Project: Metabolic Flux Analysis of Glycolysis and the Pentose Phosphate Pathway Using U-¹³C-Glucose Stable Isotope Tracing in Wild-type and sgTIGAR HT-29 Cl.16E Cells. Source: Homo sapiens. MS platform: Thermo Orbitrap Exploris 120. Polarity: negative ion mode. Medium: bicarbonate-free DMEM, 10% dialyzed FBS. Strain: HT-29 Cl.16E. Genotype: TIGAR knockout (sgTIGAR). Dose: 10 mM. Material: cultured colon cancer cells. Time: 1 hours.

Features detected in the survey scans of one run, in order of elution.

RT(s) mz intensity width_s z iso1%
452 134.8947 2.0e5 3 - -
452 101.0608 2.3e5 15 - -
452 216.0602 2.2e5 17 - -
453 131.0826 9.8e5 5 1 6
453 112.0517 5.2e5 9 - -
454 78.9590 2.2e5 4 - -
455 134.8947 2.3e5 4 - -
455 213.0857 2.1e5 18 - -
455 143.9915 3.6e5 8 - -
456 141.0170 1.6e6 3 - -
457 168.9894 8.3e5 3 - -
457 130.0874 2.1e5 11 - -
458 78.9590 2.5e5 2 - -
458 141.0170 1.7e6 2 - -
460 481.9773 1.6e6 29 - -
460 503.9594 6.5e5 31 - -
461 141.0170 1.8e6 2 - -
461 116.9286 6.2e5 11 - -
461 112.0517 5.2e5 3 - -
461 194.9058 9.2e5 43 - -
461 168.9894 8.9e5 3 - -
462 402.0109 3.8e5 29 - -
462 112.0517 5.1e5 1 - -
462 141.0170 1.9e6 3 - -
462 525.9412 4.0e5 28 - -
463 168.9894 8.8e5 4 - -
463 251.4697 3.8e5 29 - -
463 78.9590 2.4e5 2 - -
463 563.9679 3.9e5 32 1 25
463 134.8947 2.1e5 7 - -
464 131.0826 3.9e5 8 - -
465 78.9590 2.4e5 2 - -
465 134.8947 2.0e5 2 - -
466 112.0517 5.2e5 2 - -
466 585.9498 2.4e5 34 - -
467 168.9894 8.6e5 5 - -
467 134.0472 1.8e5 2 - -
467 116.9286 6.3e5 87 - -
467 78.9590 2.5e5 4 - -
468 134.8947 2.1e5 2 - -
468 112.0517 5.2e5 11 - -
469 116.9725 2.5e5 3 - -
470 101.0608 2.4e5 16 - -
472 143.9915 5.8e5 18 - -
473 168.9894 8.9e5 5 - -
474 134.8947 2.4e5 12 - -
475 143.9915 5.9e5 2 - -
475 78.9590 1.9e5 3 - -
478 120.0316 2.2e5 113 - -
478 116.9725 2.5e5 9 - -
479 168.9894 8.9e5 8 - -
479 143.9915 6.4e5 5 - -
479 101.0608 2.4e5 1 - -
479 145.0983 2.1e5 1 - -
481 101.0608 2.3e5 2 - -
481 134.0472 1.9e5 15 - -
482 143.9915 6.4e5 4 - -
482 116.9725 2.5e5 3 - -
482 119.9470 2.7e5 62 - -
484 134.8947 2.1e5 4 - -
485 101.0608 2.3e5 3 - -
486 119.9470 2.7e5 3 - -
486 143.9915 6.6e5 3 - -
486 134.8947 2.2e5 2 - -
488 168.9894 9.4e5 5 - -
488 134.0472 2.0e5 13 - -
489 134.8947 2.2e5 5 - -
491 168.9894 9.3e5 5 - -
493 134.8947 2.1e5 1 - -
494 168.9893 9.4e5 1 - -
494 143.9915 6.5e5 6 - -
495 101.0608 2.5e5 9 - -
497 141.0170 1.9e6 6 - -
498 143.9915 6.3e5 2 - -
499 143.9915 6.5e5 2 - -
499 112.0517 5.2e5 10 - -
500 101.0608 2.3e5 2 - -
500 410.9874 3.1e5 64 - -
501 119.9472 3.2e5 3 - -
502 168.9894 1.0e6 8 - -
502 119.9470 3.2e5 15 - -
503 143.9915 6.0e5 4 - -
504 119.9470 3.4e5 3 - -
505 141.0170 1.8e6 12 - -
505 101.0608 2.5e5 3 - -
505 168.9894 9.9e5 3 - -
505 143.9915 5.8e5 2 1 3
507 101.0608 2.6e5 1 - -
507 116.9725 2.3e5 5 - -
507 134.8947 2.0e5 2 - -
508 168.9894 1.0e6 3 - -
508 143.9915 5.5e5 1 - -
509 328.9843 2.9e5 79 - -
509 134.8947 2.2e5 2 - -
510 143.9915 5.7e5 3 - -
510 112.0517 5.3e5 2 - -
510 116.9725 2.4e5 1 - -
510 168.9894 1.0e6 2 - -
511 101.0608 2.7e5 4 - -
511 116.9725 2.3e5 2 - -
512 119.9470 3.6e5 5 - -
512 112.0517 4.6e5 2 - -
512 134.0472 1.8e5 18 - -
513 73.0295 2.0e5 10 - -
514 130.0874 1.8e5 9 - -
514 246.9812 3.3e5 91 - -
514 134.8947 2.3e5 2 - -
514 116.9725 2.2e5 4 - -
514 112.0517 5.0e5 3 - -
514 101.0608 2.5e5 1 - -
515 73.0295 1.9e5 6 - -
516 143.9915 5.3e5 2 - -
517 168.9894 1.1e6 6 - -
517 143.9915 5.0e5 2 1 3
518 101.0608 2.6e5 6 - -
518 134.8947 2.3e5 5 - -
518 119.9470 4.0e5 2 - -
519 116.9725 2.2e5 3 - -
521 141.0170 1.6e6 3 - -
521 143.9915 4.4e5 3 - -
521 119.9470 4.2e5 2 - -
521 134.8947 2.1e5 4 - -
521 201.0255 2.0e5 15 - -
521 73.0295 1.8e5 3 - -
521 101.0608 2.5e5 2 - -
523 112.0517 5.1e5 7 - -
523 116.9725 2.1e5 8 - -
523 134.8947 2.4e5 2 - -
524 101.0608 2.5e5 2 - -
524 141.0170 1.5e6 6 - -
524 331.9589 2.2e5 86 - -
525 194.9058 3.1e5 4 - -
525 101.0608 2.7e5 1 - -
525 143.9915 3.9e5 3 - -
526 119.9470 4.3e5 4 - -
527 134.8947 2.5e5 3 - -
528 101.0608 2.7e5 3 - -
528 119.9470 4.6e5 3 - -
529 248.9733 1.8e5 11 - -
530 141.0170 1.5e6 7 - -
530 194.9058 3.1e5 4 - -
530 168.9894 1.2e6 13 - -
531 134.8947 2.2e5 2 - -
531 116.9725 1.8e5 31 - -
532 101.0608 2.9e5 6 - -
533 194.9058 3.0e5 1 - -
533 73.0295 2.0e5 12 - -
533 168.9894 1.3e6 5 - -
534 143.9915 3.2e5 5 - -
534 194.9058 2.6e5 2 - -
534 134.8947 2.5e5 5 - -
535 154.9474 1.9e5 55 - -
535 101.0608 2.9e5 2 - -
536 73.0295 1.8e5 2 - -
537 194.9058 2.8e5 7 - -
538 168.9894 1.2e6 4 - -
538 134.8947 2.4e5 3 - -
538 143.9915 2.7e5 2 - -
538 202.0788 2.1e5 3 - -
539 141.0170 1.4e6 6 - -
540 101.0608 2.8e5 5 - -
541 143.9915 2.9e5 2 - -
542 168.9894 1.3e6 8 - -
542 172.9579 1.8e5 4 - -
542 134.0472 1.8e5 3 - -
542 73.0295 2.2e5 7 - -
543 134.8947 2.4e5 4 - -
543 194.9058 2.3e5 3 - -
543 119.9470 5.1e5 14 - -
543 73.0295 1.9e5 1 - -
544 141.0170 1.4e6 3 - -
546 154.9474 2.2e5 28 - -
546 134.0472 1.7e5 4 - -
546 143.9915 2.5e5 2 - -
547 85.0043 2.3e5 7 - -
547 194.9058 2.2e5 5 - -
547 73.0295 2.0e5 5 - -
547 227.2017 2.0e5 45 - -
547 119.9470 5.4e5 14 - -
548 101.0608 3.0e5 4 - -
549 134.8947 2.5e5 6 - -
549 143.9914 2.4e5 2 - -
550 172.9579 1.8e5 8 - -
550 141.0170 1.4e6 8 - -
551 73.0295 2.0e5 3 - -
551 101.0608 3.0e5 2 - -
552 134.0472 1.8e5 2 - -
552 121.9441 1.8e5 3 - -
552 172.9579 1.7e5 1 - -
553 112.0517 4.7e5 8 - -
553 134.8947 2.4e5 5 - -
555 101.0608 3.1e5 6 - -
556 168.9894 1.3e6 5 - -
557 112.0517 4.5e5 3 - -
557 73.0295 2.2e5 8 - -
557 172.9579 1.9e5 5 - -
557 121.9440 1.8e5 1 - -
557 143.9915 2.6e5 5 - -
557 134.0472 1.8e5 6 - -
558 168.9894 1.3e6 6 - -
558 101.0608 3.1e5 2 - -
559 281.2486 2.8e5 54 - -
559 121.9441 1.8e5 2 - -
559 134.8947 2.3e5 3 - -
559 172.9579 1.8e5 2 - -
560 384.9715 1.1e6 154 - -
560 116.9286 6.0e5 17 - -
560 85.0043 2.1e5 11 - -
560 172.9579 1.9e5 7 - -
561 73.0295 2.3e5 2 - -
561 101.0608 3.1e5 5 - -
561 143.9915 2.1e5 2 - -
562 134.8947 3.0e5 3 - -
562 256.2363 3.4e5 54 - -
562 231.9435 2.2e5 33 - -
562 141.0170 1.5e6 9 - -
564 143.9914 2.3e5 3 - -
564 141.0170 1.5e6 7 - -
564 121.9441 1.8e5 5 - -
565 209.1547 3.0e5 57 - -
565 283.2643 6.4e5 56 - -
565 94.9806 1.7e5 16 - -
566 223.0284 1.5e6 54 - -
566 143.9914 2.4e5 2 - -
566 270.1347 1.8e5 57 - -
566 119.9470 5.2e5 6 - -
566 134.0473 1.9e5 6 - -
567 143.9914 2.3e5 1 - -
567 253.2173 2.2e5 58 - -
568 168.9894 1.3e6 5 - -
568 73.0295 2.5e5 8 - -
568 224.0279 2.4e5 49 - -
568 154.9474 2.3e5 7 - -
568 121.9441 1.8e5 4 - -
568 101.0608 3.1e5 5 - -
569 112.0517 4.6e5 5 - -
569 143.9915 2.4e5 2 - -
569 134.8947 2.6e5 7 - -
569 239.0597 3.8e5 50 - -
569 85.9996 1.8e5 10 - -
570 212.0751 2.3e5 82 - -
570 202.0788 2.4e5 31 - -
572 120.0316 2.2e5 2 - -
575 120.0316 2.2e5 2 - -
579 120.0316 2.2e5 4 - -
589 120.0316 2.1e5 11 - -
